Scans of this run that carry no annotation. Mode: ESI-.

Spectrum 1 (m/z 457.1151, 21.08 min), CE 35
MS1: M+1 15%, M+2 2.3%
160.9679/83.5
179.0406/21.8
245.0631/4.1
262.7699/8.0
281.1049/4.7
305.1252/5.8
322.9302/2.8
335.0665/2.6
340.9132/12.2
347.1542/2.1
351.2221/6.6
365.1999/43.4
397.2663/4.7
411.1747/100.0
413.2285/5.6
439.3528/3.2

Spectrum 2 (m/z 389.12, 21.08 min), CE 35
144.9996/5.3
160.9349/18.8
162.0145/16.7
163.0657/31.9
179.2116/6.1
180.8644/5.6
273.1149/2.3
282.3080/2.0
282.9152/2.4
291.0320/4.7
340.9441/14.7
343.1556/100.0
370.8390/11.6

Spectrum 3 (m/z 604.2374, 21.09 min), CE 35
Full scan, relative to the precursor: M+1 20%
262.0627/8.9
339.2069/5.0
340.9550/60.9
387.1784/100.0
426.2188/6.6
437.8882/7.6
470.3455/8.2
483.8257/6.0
496.3816/9.2
498.0098/8.0
516.7730/10.8
526.2836/9.4
529.9541/11.6
540.0565/6.3
544.0862/5.5
557.9283/30.1
560.9714/9.7
595.3401/5.8

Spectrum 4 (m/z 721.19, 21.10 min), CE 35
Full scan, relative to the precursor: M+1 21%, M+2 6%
284.0424/51.0
330.8048/31.3
481.1200/81.2
550.0106/36.7
633.7369/100.0

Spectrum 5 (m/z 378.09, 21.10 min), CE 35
142.9718/15.3
144.1278/4.2
161.0520/85.4
162.0563/100.0
178.9557/50.6
180.0138/21.1
262.7623/5.2
265.9590/2.3
288.1747/4.2
293.0432/2.6
303.8786/6.4
316.8716/2.1
318.6787/3.1
332.0226/15.7
333.9121/5.3
334.8557/13.7

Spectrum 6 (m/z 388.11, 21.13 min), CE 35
143.8738/3.2
160.9915/48.0
162.0329/56.4
179.0173/17.0
180.0621/11.5
263.0178/3.3
263.9812/4.5
282.0140/6.8
328.0659/9.4
341.2880/48.4
342.1427/100.0
345.8165/8.9

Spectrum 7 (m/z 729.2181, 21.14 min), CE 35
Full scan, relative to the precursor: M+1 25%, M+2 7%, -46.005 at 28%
284.0556/48.6
324.9682/13.3
355.0381/16.3
478.8484/12.6
512.4266/24.6
609.3893/24.3
669.1351/100.0

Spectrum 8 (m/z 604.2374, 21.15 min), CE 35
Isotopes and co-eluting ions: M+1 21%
179.1522/2.5
340.9711/17.2
355.1217/2.4
362.0692/2.7
363.3966/3.8
384.2477/2.5
387.0635/100.0
439.8989/2.8
462.8521/2.7
488.1450/3.5
508.2369/3.4
529.9085/6.7
557.9448/30.4
573.7851/2.3

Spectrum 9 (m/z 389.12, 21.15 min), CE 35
160.9494/38.9
162.0867/14.0
162.9263/17.9
181.0257/6.0
203.2530/2.1
205.0443/3.6
263.1126/2.4
279.6892/2.7
282.9355/6.8
341.1277/24.0
342.3248/27.1
343.0236/100.0
345.2343/6.5
346.3886/2.4
347.0987/3.7
366.0739/11.1

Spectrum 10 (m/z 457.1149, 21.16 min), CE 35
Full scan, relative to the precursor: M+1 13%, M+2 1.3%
143.1447/16.1
143.9872/11.5
161.0250/94.9
161.8836/55.7
178.9909/58.0
180.1176/10.3
275.2192/33.8
281.9366/15.9
335.2191/10.6
340.8170/63.4
342.0330/18.3
365.2458/46.5
396.9048/13.4
398.1584/18.4
411.1955/69.4
412.3013/100.0
414.3057/46.1
440.2956/17.9

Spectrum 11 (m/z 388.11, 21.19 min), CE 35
142.9346/2.8
161.0377/45.3
162.0279/21.2
178.9201/10.3
281.8336/3.4
324.1119/3.5
328.2343/11.0
341.1906/13.9
342.0464/100.0
346.1868/5.8
369.6812/2.7

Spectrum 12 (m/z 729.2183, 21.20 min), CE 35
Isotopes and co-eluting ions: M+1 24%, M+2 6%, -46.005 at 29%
385.0684/29.2
387.1963/78.8
599.0366/100.0
624.3190/73.4
685.5886/29.8

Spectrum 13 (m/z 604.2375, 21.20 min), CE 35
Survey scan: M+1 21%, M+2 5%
179.0034/5.1
220.8057/4.6
340.9713/31.8
354.7244/5.1
387.0897/100.0
438.0265/3.9
529.8949/7.8
539.1693/2.3
557.6960/2.9
585.4696/5.0

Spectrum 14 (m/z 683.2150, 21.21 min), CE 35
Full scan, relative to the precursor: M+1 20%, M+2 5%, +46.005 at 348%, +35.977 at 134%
341.0917/80.2
576.6481/50.0
595.7320/30.2
637.0369/28.5
665.1252/100.0
673.9724/50.6

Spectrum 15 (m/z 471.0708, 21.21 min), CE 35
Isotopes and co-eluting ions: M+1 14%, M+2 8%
160.9181/5.2
245.1852/2.2
259.1418/2.4
262.9186/12.0
304.9347/21.8
340.9409/3.1
364.7155/20.1
387.0417/16.2
411.1733/5.4
424.4275/15.7
425.0451/100.0

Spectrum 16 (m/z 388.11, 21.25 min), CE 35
160.9803/52.4
162.0795/29.1
178.8851/6.0
179.8527/5.6
328.1567/2.1
341.0590/26.7
342.0559/100.0
346.1611/7.7
369.6529/2.7

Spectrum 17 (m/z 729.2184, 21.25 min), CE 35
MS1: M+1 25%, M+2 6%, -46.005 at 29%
264.9235/100.0
387.0947/27.5
446.2484/71.3
647.9280/53.4
669.4033/74.5
711.2395/71.1

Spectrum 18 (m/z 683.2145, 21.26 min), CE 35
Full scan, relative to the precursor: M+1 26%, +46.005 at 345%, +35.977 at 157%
383.1058/54.2
448.6802/38.6
502.5896/59.8
623.0049/100.0

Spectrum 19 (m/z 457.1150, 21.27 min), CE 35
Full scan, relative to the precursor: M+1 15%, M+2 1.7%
161.0805/100.0
161.8849/36.9
178.9583/48.0
180.0992/16.8
263.1833/37.6
264.1418/24.5
330.0273/10.3
336.1655/20.9
341.0941/21.3
342.2751/39.1
347.3589/10.4
365.0822/32.7
367.0726/15.1
397.2050/19.9
398.1035/11.0
411.2728/93.5
412.2440/84.6
428.6996/15.7

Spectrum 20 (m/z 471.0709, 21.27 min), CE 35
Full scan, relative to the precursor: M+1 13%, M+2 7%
161.0563/2.6
184.9748/3.3
244.8823/8.6
262.9824/5.7
305.1310/16.5
350.8247/4.2
364.9920/12.0
387.0807/15.8
395.2244/3.4
396.1520/3.9
403.0905/2.4
424.8828/100.0
427.3721/2.0
433.0868/2.3
453.1745/2.5

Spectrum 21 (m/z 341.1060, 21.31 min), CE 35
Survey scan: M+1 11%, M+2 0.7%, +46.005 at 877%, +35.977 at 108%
101.0184/12.9
141.0885/7.1
161.0397/100.0
179.1170/51.3
205.1815/4.7
249.0222/6.8
253.2188/4.3
262.9869/11.5
269.1093/7.9
279.1721/4.0
295.1332/25.9
297.3342/31.9
305.3662/10.7
323.2051/37.3

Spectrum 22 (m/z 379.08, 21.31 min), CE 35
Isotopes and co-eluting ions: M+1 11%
113.0507/2.2
142.8576/9.0
160.9358/100.0
162.0524/3.4
179.0255/47.0
181.1853/4.4
243.2058/2.2
262.9091/8.2
274.9615/3.4
289.0354/2.0
323.0064/4.4
333.2121/3.1
340.8112/5.5
361.0566/3.3

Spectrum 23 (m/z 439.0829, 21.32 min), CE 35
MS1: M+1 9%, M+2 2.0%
212.9136/4.4
272.9107/10.2
319.1237/31.2
323.1472/100.0
341.2009/7.6
347.2293/27.6
348.9286/7.0
351.1638/12.5
354.4001/7.1
379.1480/42.2
393.2743/30.3
394.1351/7.3
395.0434/33.7
396.3046/23.3
402.4182/15.2
409.7273/22.1
421.0154/25.4

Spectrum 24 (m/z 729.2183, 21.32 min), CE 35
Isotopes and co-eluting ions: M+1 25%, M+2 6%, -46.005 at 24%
683.7951/100.0
712.0365/60.5

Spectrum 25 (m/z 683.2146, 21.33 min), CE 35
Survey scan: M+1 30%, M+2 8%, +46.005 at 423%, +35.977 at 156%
340.2622/50.0
341.1425/48.8
513.1750/100.0
647.5616/39.6
665.1250/37.2

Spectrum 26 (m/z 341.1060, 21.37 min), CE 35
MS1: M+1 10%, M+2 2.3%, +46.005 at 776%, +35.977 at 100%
100.9981/2.1
113.0468/5.0
125.0187/5.4
143.0609/8.3
158.9264/6.4
160.9988/100.0
178.9687/37.2
225.9737/5.9
240.8273/9.2
249.0503/31.0
261.0638/9.7
295.3076/37.1
304.7451/2.9

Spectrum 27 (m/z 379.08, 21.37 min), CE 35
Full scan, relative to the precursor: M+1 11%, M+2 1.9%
142.9344/6.6
160.9826/100.0
161.8537/5.4
163.0464/11.1
178.9685/41.3
223.2668/2.2
262.9194/7.6
295.1160/7.3
333.2605/2.5
341.2349/2.6
341.9904/2.5
361.3290/3.8

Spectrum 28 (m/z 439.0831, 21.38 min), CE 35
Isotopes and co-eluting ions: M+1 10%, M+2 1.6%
240.2229/30.9
284.8464/27.3
304.9477/27.2
323.1229/71.3
334.3276/10.1
335.1365/17.3
379.0646/74.9
384.9147/20.0
389.2831/16.2
392.8872/100.0
395.0992/34.0
396.0482/24.5
421.1325/36.7
423.0016/25.3

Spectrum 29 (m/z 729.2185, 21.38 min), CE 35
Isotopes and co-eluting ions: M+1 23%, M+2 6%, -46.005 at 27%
388.0540/61.9
569.6442/51.2
686.2924/100.0

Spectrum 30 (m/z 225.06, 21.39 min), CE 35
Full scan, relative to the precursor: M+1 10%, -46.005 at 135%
179.0562/100.0
189.0055/3.2
207.0564/10.1

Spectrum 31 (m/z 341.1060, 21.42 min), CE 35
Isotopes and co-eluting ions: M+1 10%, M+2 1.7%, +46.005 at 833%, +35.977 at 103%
142.9314/28.4
160.8602/100.0
178.9399/10.3
213.0727/6.6
281.2657/20.4
297.2714/15.0

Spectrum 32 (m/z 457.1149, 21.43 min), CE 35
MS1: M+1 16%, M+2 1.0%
161.0781/23.9
178.9859/7.4
263.0106/2.2
305.0819/11.3
306.2185/2.1
341.0579/5.4
346.9595/6.0
365.2285/25.0
377.2987/5.3
411.2140/100.0
412.3262/4.1
413.2311/4.1
414.2989/2.2

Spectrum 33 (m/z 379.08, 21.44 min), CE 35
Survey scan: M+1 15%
160.9711/100.0
162.1296/13.1
163.1707/2.4
179.0254/44.5
184.8418/3.2
249.1022/2.2
281.0169/13.2
287.0513/6.4
293.2758/5.9
323.2151/8.5
333.3099/8.3
335.1741/3.1
341.0230/15.4
343.1419/3.3
361.1098/5.5

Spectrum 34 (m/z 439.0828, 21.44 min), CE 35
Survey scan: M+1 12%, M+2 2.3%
145.8144/14.3
161.0453/31.0
190.9262/5.5
259.1139/14.0
275.1854/14.4
304.9157/4.5
317.2858/13.0
319.2915/9.2
322.8445/58.0
332.9642/7.7
351.1598/5.5
379.0291/37.1
393.1164/45.3
395.2520/100.0
421.0835/39.3

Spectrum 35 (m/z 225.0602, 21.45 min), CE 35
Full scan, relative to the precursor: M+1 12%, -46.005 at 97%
179.0073/100.0
194.9492/2.6
207.0222/9.7

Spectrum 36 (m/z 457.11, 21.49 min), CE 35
161.0154/30.4
179.0281/15.6
191.0985/2.9
221.0690/3.3
245.0654/3.9
305.0811/14.5
341.0156/3.4
351.1150/2.9
365.1006/35.2
366.0540/6.8
397.1155/13.8
411.3086/100.0
412.1720/5.1
413.2553/12.7
414.1359/2.2
433.9731/4.4

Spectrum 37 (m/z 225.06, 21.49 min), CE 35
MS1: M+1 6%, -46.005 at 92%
179.0376/100.0
207.0904/4.9

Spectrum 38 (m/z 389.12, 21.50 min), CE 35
141.0582/4.5
161.0433/35.3
163.0028/25.7
179.1294/21.6
191.1746/7.8
243.1073/3.8
245.7724/2.6
263.0355/11.1
295.0889/3.1
305.1106/2.6
329.0839/9.7
340.8414/5.3
343.2311/100.0
345.2047/6.6
368.9112/4.7
371.1641/4.7
371.8860/6.4

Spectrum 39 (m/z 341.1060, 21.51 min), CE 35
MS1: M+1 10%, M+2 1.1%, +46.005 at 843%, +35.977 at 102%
165.8888/14.1
200.0193/39.3
226.0362/23.2
235.7531/17.1
252.7546/57.1
253.9068/100.0
269.9051/45.8
281.9316/14.2
297.9728/35.7
304.1983/11.2
305.8997/77.1
307.0668/36.9
324.0054/62.7

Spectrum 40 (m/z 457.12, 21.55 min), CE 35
142.9001/4.4
160.9861/7.7
178.9642/4.6
245.1112/4.5
262.9558/3.7
305.2420/7.5
307.0358/4.7
347.0966/11.4
355.6923/3.0
365.1886/54.1
366.1626/2.0
377.4112/4.7
397.2593/8.7
411.1230/100.0
412.3639/6.6
413.2676/7.1
414.3499/3.4
428.1334/2.2

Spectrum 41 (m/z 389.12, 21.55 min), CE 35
132.8535/2.6
134.0197/2.9
160.9755/35.4
161.9553/11.2
162.9357/27.8
180.1446/4.3
281.0356/4.3
287.0797/3.4
293.0498/2.7
325.1289/4.0
329.1271/3.0
341.2760/12.8
342.9724/100.0
370.7577/2.1

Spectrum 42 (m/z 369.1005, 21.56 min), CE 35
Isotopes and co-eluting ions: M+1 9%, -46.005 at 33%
323.1775/100.0

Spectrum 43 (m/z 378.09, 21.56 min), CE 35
97.0548/5.9
113.1145/6.8
119.8945/10.5
144.0044/15.3
160.9065/90.0
162.1210/88.7
178.8656/100.0
179.8836/22.5
245.9906/8.1
263.8066/9.7
289.8672/15.2
292.7493/17.2
310.1232/5.9
333.0180/21.8
333.9173/47.3
334.9969/11.5
341.0652/33.7
361.0886/33.1

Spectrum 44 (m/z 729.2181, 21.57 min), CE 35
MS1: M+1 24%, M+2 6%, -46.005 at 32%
394.4570/29.0
512.0701/100.0
599.6717/25.9
624.5344/86.4
712.4124/24.4

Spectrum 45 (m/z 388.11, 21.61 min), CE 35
160.9360/53.2
162.0325/33.0
179.9301/2.6
281.9367/5.5
341.0092/18.7
341.9799/100.0
344.2723/3.6

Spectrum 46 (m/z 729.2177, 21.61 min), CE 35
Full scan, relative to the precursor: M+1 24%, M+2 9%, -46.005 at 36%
600.9774/92.7
626.7103/44.2
682.7474/80.5
706.2896/100.0

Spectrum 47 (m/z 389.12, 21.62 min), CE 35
142.9861/2.4
160.8296/48.1
161.9922/12.6
162.9323/17.9
179.0718/7.5
179.9157/5.2
181.0512/7.4
244.9655/2.5
281.1237/5.1
283.0127/10.5
303.9394/2.7
340.8880/20.6
342.9239/100.0
350.6889/2.1
353.2980/4.7
371.2132/8.0

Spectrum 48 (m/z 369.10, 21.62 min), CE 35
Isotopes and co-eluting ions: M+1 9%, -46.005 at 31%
323.1884/100.0

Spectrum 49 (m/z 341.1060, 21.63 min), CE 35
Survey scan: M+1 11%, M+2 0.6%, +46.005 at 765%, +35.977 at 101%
116.0419/11.5
161.0028/100.0
172.9959/67.5
209.9330/18.1
245.8992/39.2
249.0936/23.4
250.1495/20.3
253.8607/93.4
259.0764/23.7
279.9715/20.3
282.1050/23.3
303.7557/40.1
306.2625/17.7
323.7567/45.0

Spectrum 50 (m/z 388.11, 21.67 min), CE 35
161.0009/25.0
162.0579/27.0
180.1424/3.9
281.7917/2.0
341.2060/28.3
341.9942/100.0
370.1000/3.3

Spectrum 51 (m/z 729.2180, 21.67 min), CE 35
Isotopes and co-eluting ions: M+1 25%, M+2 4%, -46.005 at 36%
463.8143/100.0
487.5228/99.4
566.0572/19.5
656.8318/34.2
685.1387/65.7
708.7449/35.9
710.8024/12.9

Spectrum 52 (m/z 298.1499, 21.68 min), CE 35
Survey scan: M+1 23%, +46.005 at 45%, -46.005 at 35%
252.1153/100.0

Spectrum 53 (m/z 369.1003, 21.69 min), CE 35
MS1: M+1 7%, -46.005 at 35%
323.0740/100.0
350.9184/3.8

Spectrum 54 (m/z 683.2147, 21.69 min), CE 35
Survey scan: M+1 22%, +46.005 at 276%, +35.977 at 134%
321.7081/14.0
529.1018/24.8
591.3862/14.0
647.0674/100.0

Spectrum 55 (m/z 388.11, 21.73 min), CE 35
161.0847/42.6
162.0659/52.7
178.9972/18.3
180.0797/5.2
263.8767/5.2
274.1260/2.2
328.8469/6.9
341.3329/27.5
342.0763/100.0
345.0002/4.0
371.1058/2.0

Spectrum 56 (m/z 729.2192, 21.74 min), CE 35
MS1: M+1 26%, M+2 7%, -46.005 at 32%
386.8372/100.0
610.7614/29.2
682.2700/41.8

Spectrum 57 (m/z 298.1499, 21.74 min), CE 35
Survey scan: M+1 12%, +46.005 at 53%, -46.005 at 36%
252.2465/100.0
262.0431/2.4

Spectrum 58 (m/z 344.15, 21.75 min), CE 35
166.0524/70.8
246.1823/33.2
269.9561/31.9
284.3332/36.3
299.9656/53.5
301.1420/29.0
326.1039/100.0
327.1063/46.4

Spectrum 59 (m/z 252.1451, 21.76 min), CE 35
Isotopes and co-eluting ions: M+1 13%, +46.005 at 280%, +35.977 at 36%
210.1047/100.0
235.2233/24.3

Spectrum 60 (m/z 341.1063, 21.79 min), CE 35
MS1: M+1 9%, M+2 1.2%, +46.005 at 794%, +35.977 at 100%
101.1055/4.1
161.0543/100.0
179.0153/30.1
196.9108/5.8
198.9808/12.6
236.8896/11.6
261.1853/3.8
262.9005/8.0
268.0172/17.2
281.1098/14.4
293.2759/6.2
295.0760/87.0
296.9399/10.2
299.9369/5.1
318.1048/6.7
323.0729/48.7

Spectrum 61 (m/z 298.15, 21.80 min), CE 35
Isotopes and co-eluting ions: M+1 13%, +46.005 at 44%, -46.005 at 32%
252.1690/100.0
254.0486/2.1

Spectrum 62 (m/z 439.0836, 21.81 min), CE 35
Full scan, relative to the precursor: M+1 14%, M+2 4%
161.1697/73.2
261.1283/56.5
263.1908/47.1
319.2051/33.1
333.3090/20.4
335.1343/14.7
378.9278/52.0
393.1838/36.0
394.3940/100.0
395.1584/98.4
403.0859/42.1
420.9930/35.8

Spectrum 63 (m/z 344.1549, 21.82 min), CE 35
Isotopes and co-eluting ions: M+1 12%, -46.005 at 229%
272.9156/12.4
275.3238/9.4
282.1970/36.1
287.1253/16.8
297.8398/13.8
300.1844/39.1
300.9147/100.0
308.1015/89.7
309.0500/15.2
327.0813/32.5

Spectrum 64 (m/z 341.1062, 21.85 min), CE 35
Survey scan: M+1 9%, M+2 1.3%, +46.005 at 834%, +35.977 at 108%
161.0176/100.0
211.2216/24.1
243.2137/9.4
249.0329/32.3
271.1049/8.4
295.2741/49.4
312.9341/10.6
323.7589/9.4

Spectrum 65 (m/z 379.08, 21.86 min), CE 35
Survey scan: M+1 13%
130.9491/3.1
160.9428/100.0
163.0213/9.2
179.0802/39.0
181.1445/15.3
262.1329/4.0
262.9260/2.4
274.9309/4.2
282.3307/3.6
283.1924/5.2
289.2045/2.1
292.1257/3.8
299.2037/5.5
319.0610/11.7
322.9555/5.9
333.0115/32.2
340.8963/8.5
360.6548/3.8

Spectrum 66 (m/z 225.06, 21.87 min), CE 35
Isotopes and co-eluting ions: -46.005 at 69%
178.9015/100.0
206.8813/7.8

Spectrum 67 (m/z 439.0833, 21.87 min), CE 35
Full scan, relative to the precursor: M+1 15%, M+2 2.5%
161.1348/42.2
179.0317/25.5
277.1260/15.3
319.0841/8.9
350.8800/52.4
353.7863/32.1
354.9345/4.6
365.1489/10.3
371.2220/10.1
376.4505/13.0
379.1650/8.7
393.1253/100.0
394.3535/25.2
395.0468/16.5
411.9595/13.1
421.3118/4.5

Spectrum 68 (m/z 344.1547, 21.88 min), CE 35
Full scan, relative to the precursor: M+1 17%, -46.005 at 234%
247.8078/14.8
270.0013/52.9
272.1429/13.8
282.2043/17.4
284.1734/28.5
297.9272/100.0
301.0501/42.3
326.1895/48.6

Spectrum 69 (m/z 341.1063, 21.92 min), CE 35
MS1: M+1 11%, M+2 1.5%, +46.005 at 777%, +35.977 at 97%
113.0572/5.4
160.2002/9.6
161.0763/92.8
178.9572/40.4
238.9799/8.5
249.2536/33.1
258.7628/10.6
295.1288/9.0
297.0387/100.0
297.7408/7.0
302.9751/5.4
304.9331/10.6
319.0822/7.0
323.0958/40.7

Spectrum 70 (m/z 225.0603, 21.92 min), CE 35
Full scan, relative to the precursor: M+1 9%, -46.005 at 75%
178.9810/100.0
207.0545/9.0

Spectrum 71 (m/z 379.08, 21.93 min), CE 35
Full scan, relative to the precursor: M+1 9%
130.9649/3.4
149.0385/3.0
160.9254/100.0
178.9398/41.0
263.9300/6.5
264.9952/6.4
268.2044/3.0
281.0529/3.1
282.1787/2.4
283.0773/3.4
301.1818/4.5
332.8235/6.5
341.2612/5.9
343.0605/3.2
346.7382/7.4
361.0551/11.2
365.0033/2.2

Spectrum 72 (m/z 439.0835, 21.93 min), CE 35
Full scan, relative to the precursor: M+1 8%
161.1895/48.3
178.8873/29.2
184.9882/18.7
283.2518/18.8
306.2828/32.9
335.2054/12.2
351.1765/19.6
365.1540/36.9
371.6602/19.1
379.0626/100.0
385.0974/9.3
393.0379/37.3
394.1672/11.5
402.0588/15.7
409.3356/10.4
410.6850/8.5
420.9671/53.3

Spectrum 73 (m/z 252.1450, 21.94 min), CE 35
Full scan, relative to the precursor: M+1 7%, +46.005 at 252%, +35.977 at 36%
210.1410/100.0
235.1372/25.4

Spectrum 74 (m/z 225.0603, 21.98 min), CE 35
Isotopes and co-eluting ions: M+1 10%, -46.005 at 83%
179.0158/100.0
207.0530/4.1

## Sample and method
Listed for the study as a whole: food metagenome, blank sample
Mass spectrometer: LTQ-FT (Thermo Fisher Scientific)
This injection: organism: food metagenome; food: Liquid milk
Dataset: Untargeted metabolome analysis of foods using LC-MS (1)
